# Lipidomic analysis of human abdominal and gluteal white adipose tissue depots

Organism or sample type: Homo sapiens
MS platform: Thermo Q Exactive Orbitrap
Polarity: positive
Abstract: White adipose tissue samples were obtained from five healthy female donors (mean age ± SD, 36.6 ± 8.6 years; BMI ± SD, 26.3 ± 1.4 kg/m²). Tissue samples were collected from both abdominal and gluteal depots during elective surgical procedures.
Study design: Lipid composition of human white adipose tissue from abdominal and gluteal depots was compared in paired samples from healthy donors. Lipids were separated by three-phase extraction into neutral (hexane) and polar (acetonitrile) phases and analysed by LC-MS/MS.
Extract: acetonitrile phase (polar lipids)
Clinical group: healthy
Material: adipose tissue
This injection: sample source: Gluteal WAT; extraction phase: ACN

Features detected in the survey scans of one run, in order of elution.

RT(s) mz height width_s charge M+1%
219 379.8567 4.9e4 54 - -
219 370.2956 4.7e4 24 - -
222 411.1727 7.9e4 147 - -
222 425.3672 5.4e4 75 - -
222 299.3507 4.1e4 13 - -
222 688.5220 3.8e4 22 - -
225 463.3792 5.2e5 8 - -
225 728.4501 2.9e5 11 1 52
225 311.2951 8.3e4 64 - -
225 373.9005 7.1e4 131 - -
225 346.8807 7.0e4 142 - -
225 418.8811 4.9e4 43 - -
225 311.8692 4.3e4 19 - -
227 582.4038 8.2e4 19 - -
227 430.8545 7.8e4 107 - -
227 257.1630 6.0e4 91 - -
227 536.3894 5.8e4 38 - -
227 362.2901 5.5e4 16 - -
227 368.8229 4.7e4 19 - -
227 431.8586 4.4e4 16 - -
227 458.3489 4.4e4 16 - -
230 506.3618 4.5e5 16 1 29
230 471.4532 2.5e5 11 - -
230 424.8979 1.9e5 484 - -
230 284.8705 1.6e5 433 - -
230 316.2125 8.8e4 129 - -
230 350.8932 5.5e4 41 - -
230 703.5412 4.7e4 16 - -
233 482.3620 5.7e5 13 1 28
233 390.3132 2.4e5 11 1 31
233 412.2961 1.7e5 11 - -
233 435.3706 1.1e5 30 - -
233 456.4056 6.3e4 11 - -
233 442.7918 4.5e4 24 - -
233 336.1293 4.4e4 22 - -
235 510.3568 1.9e5 13 - -
235 262.8885 1.1e5 161 - -
235 659.2887 9.6e4 78 - -
235 482.8561 6.1e4 118 - -
235 470.3512 5.8e4 30 - -
235 642.4722 5.7e4 73 - -
235 409.2341 5.4e4 30 - -
235 499.0800 5.4e4 51 - -
235 507.1390 5.3e4 94 - -
235 790.5891 5.2e4 46 - -
235 557.4461 4.7e4 19 - -
235 520.3338 4.4e4 57 - -
238 484.4373 2.4e5 8 - -
238 306.8523 1.9e5 505 - -
238 384.3116 7.8e4 13 - -
238 686.4974 5.7e4 32 - -
238 479.2627 4.8e4 24 - -
238 488.3592 4.2e4 30 - -
241 464.3151 3.4e5 11 1 26
241 338.3424 1.1e5 22 - -
241 443.3530 1.1e5 13 - -
241 353.3424 7.6e4 62 - -
241 514.3762 7.0e4 51 2 73
241 854.5231 6.1e4 13 - -
241 498.8431 4.8e4 27 - -
241 442.1258 4.7e4 41 - -
241 317.3055 4.7e4 19 - -
243 457.3511 1.4e5 13 - -
243 496.4049 7.5e4 11 - -
243 755.5328 5.9e4 16 - -
246 532.3178 5.1e5 8 - -
246 537.2731 4.2e5 8 - -
246 341.3533 2.1e5 8 - -
246 269.2270 1.8e5 13 - -
246 650.4409 1.6e5 22 - -
246 417.3019 1.3e5 373 - -
246 369.3847 1.2e5 16 - -
246 733.5198 9.6e4 46 2 59
246 441.8882 7.9e4 121 - -
246 491.1130 5.6e4 78 - -
246 545.4623 4.0e4 24 - -
246 513.0955 3.9e4 41 - -
249 298.3476 3.5e5 19 1 21
249 711.5068 1.5e5 30 2 70
249 280.8910 4.7e4 56 - -
249 550.8446 4.4e4 32 - -
252 734.4979 3.4e5 11 - -
252 428.3747 3.1e5 13 - -
252 391.3427 2.8e5 22 - -
252 689.4939 2.1e5 19 2 69
252 313.3664 1.1e5 424 - -
252 414.8682 7.8e4 281 - -
254 667.4806 2.9e5 21 2 79
254 581.4008 2.3e5 13 - -
254 582.4064 2.3e5 8 - -
254 518.3702 1.4e5 13 - -
254 492.8854 1.1e5 345 - -
254 523.3256 9.7e4 13 - -
254 546.4009 9.2e4 115 - -
254 370.3691 6.5e4 30 - -
254 477.0977 6.0e4 105 - -
254 385.1545 4.7e4 46 - -
257 645.4676 3.4e5 24 2 66
257 509.8761 5.3e4 113 - -
257 558.4023 5.1e4 32 - -
260 376.3197 4.6e5 8 - -
260 326.3061 4.3e5 11 - -
260 354.3374 4.0e5 11 - -
260 623.4543 3.9e5 43 2 68
260 371.1021 3.2e5 13 - -
260 364.3430 2.9e5 21 - -
260 374.3638 1.5e5 11 - -
260 270.3162 1.4e5 40 - -
260 351.1000 1.3e5 123 - -
260 385.3794 7.8e4 35 - -
260 560.8732 7.5e4 121 - -
260 384.3477 4.3e4 30 - -
262 393.2991 4.9e4 13 - -
265 537.2732 5.5e5 11 - -
265 601.4416 4.2e5 35 2 75
265 427.3903 1.6e5 13 - -
265 368.2205 7.9e4 107 - -
265 393.2691 4.9e4 19 - -
265 470.3517 4.6e4 11 - -
265 358.1515 4.2e4 13 - -
268 579.4281 4.7e5 32 2 58
268 256.2641 3.0e5 19 - -
270 557.4149 4.9e5 32 2 56
270 372.0667 5.8e4 121 - -
273 535.4018 5.2e5 27 2 43
273 314.3061 1.2e5 16 - -
273 521.8503 3.9e4 29 - -
276 400.3796 4.6e5 19 - -
276 734.4974 4.0e5 11 - -
276 546.3546 2.7e5 13 - -
276 372.3481 6.4e4 16 - -
278 513.3888 3.7e5 40 2 52
278 468.3460 3.5e5 8 - -
278 270.2798 2.6e5 16 - -
278 385.2750 1.3e5 126 - -
278 390.3226 5.6e4 62 - -
278 389.2554 4.5e4 19 - -
281 491.3755 2.8e5 59 2 54
281 458.4215 2.7e5 11 - -
281 347.3163 2.0e5 13 - -
281 393.2908 1.6e5 19 - -
281 385.2355 8.4e4 102 - -
284 363.2934 3.2e5 110 1 24
284 753.4223 5.9e4 32 - -
284 964.7158 5.5e4 24 - -
284 270.2151 4.9e4 24 - -
284 304.1550 4.9e4 89 - -
286 469.3628 2.1e5 35 2 48
286 282.2798 1.3e5 40 - -
286 510.4373 8.1e4 43 - -
286 920.6906 7.2e4 16 - -
286 375.8450 6.3e4 89 - -
286 353.2687 4.8e4 19 - -
289 303.2901 2.6e5 11 - -
289 447.3487 1.6e5 30 - -
289 325.2720 1.4e5 14 - -
289 876.6634 1.2e5 43 - -
289 412.4158 7.4e4 43 - -
289 554.4636 7.1e4 19 - -
289 334.8763 6.0e4 131 - -
292 428.3293 3.0e5 11 - -
292 409.3115 2.7e5 16 - -
292 410.3182 1.9e5 13 - -
292 592.4203 8.4e4 16 - -
292 432.2401 4.6e4 22 - -
295 832.6370 1.5e5 27 - -
295 563.0702 9.5e4 53 3 90
295 577.7460 8.9e4 59 3 96
295 835.5874 7.5e4 27 2 91
295 521.8504 5.6e4 16 - -
295 306.2431 5.4e4 67 - -
297 788.6107 1.7e5 24 1 53
297 356.2795 1.1e5 40 - -
297 268.2124 6.6e4 123 - -
300 548.3948 1.6e5 29 3 78
300 533.7195 1.5e5 45 3 80
300 813.5754 1.1e5 48 2 91
300 363.2528 1.1e5 51 - -
300 399.3587 7.0e4 11 - -
300 317.1156 6.3e4 102 - -
303 340.3945 4.4e5 83 1 26
303 769.5484 2.8e5 56 2 94
303 744.5846 1.9e5 19 - -
303 791.5616 1.9e5 53 2 88
303 519.0440 1.8e5 53 3 98
305 747.5353 4.5e5 64 2 80
305 431.3847 1.5e5 40 - -
305 504.7029 1.1e5 35 - -
305 337.2167 5.2e4 59 - -
305 464.8961 4.3e4 16 - -
308 504.3690 2.6e5 13 - -
308 379.2357 2.3e5 24 - -
308 408.3097 1.9e5 56 - -
308 700.5585 1.9e5 24 - -
308 447.2232 1.0e5 21 - -
308 515.2110 7.3e4 19 - -
308 274.2745 5.8e4 19 - -
310 638.9747 1.4e5 61 - -
313 697.2655 5.4e5 11 - -
313 656.5318 2.2e5 13 - -
